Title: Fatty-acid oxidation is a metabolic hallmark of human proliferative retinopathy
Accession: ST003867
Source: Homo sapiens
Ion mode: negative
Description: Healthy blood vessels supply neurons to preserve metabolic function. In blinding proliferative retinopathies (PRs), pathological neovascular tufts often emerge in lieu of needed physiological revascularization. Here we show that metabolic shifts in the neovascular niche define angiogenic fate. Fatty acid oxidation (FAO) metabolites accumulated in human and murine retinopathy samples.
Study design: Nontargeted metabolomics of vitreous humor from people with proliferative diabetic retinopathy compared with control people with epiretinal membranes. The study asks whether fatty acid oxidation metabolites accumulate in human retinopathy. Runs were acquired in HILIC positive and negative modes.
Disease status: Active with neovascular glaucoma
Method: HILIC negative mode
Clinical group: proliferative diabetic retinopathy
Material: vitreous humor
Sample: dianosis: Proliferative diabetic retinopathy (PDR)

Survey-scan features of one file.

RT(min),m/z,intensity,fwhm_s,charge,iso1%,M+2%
4.74,328.985,2.4e5,3,-,-,-
4.74,226.012,1.8e5,2,-,-,-
4.75,204.971,2.5e5,1,-,-,-
4.75,330.980,1.7e5,4,-,-,-
4.75,241.012,1.3e5,3,-,-,-
4.75,234.992,4.3e5,12,-,-,-
4.75,226.997,3.5e5,3,-,-,-
4.75,208.986,1.6e5,4,-,-,-
4.75,100.969,1.5e5,2,-,-,-
4.76,197.007,9.5e5,13,-,-,-
4.76,253.002,8.8e5,12,-,-,-
4.76,122.022,3.0e5,6,-,-,-
4.76,71.014,1.2e6,1,-,-,-
4.76,156.997,7.1e5,4,-,-,-
4.76,190.965,1.7e5,2,-,-,-
4.77,351.057,1.5e6,3,1,15,-
4.77,175.037,5.4e5,2,-,-,-
4.77,246.981,4.8e5,4,-,-,-
4.77,78.966,3.7e5,3,-,-,-
4.77,286.974,1.7e5,3,-,-,-
4.77,283.264,2.0e5,5,-,-,-
4.77,176.949,1.3e6,3,-,-,-
4.77,175.009,5.3e5,4,-,-,-
4.77,178.945,2.7e5,2,-,-,-
4.77,156.943,2.6e5,1,-,-,-
4.77,99.971,2.2e5,2,-,-,-
4.77,287.043,1.9e5,2,-,-,-
4.78,279.010,6.2e5,13,-,-,-
4.78,110.992,3.2e5,3,-,-,-
4.78,97.976,2.6e5,4,-,-,-
4.78,188.969,7.6e5,5,-,-,-
4.78,191.020,2.4e5,6,-,-,-
4.79,115.006,4.6e5,2,-,-,-
4.79,175.953,3.0e5,4,-,-,-
4.79,103.040,2.7e5,1,-,-,-
4.79,255.016,2.1e5,3,-,-,-
4.79,151.026,1.7e5,3,-,-,-
4.80,142.999,1.1e6,4,-,-,-
4.80,112.988,8.0e5,3,-,-,-
4.80,369.086,6.6e5,16,-,-,-
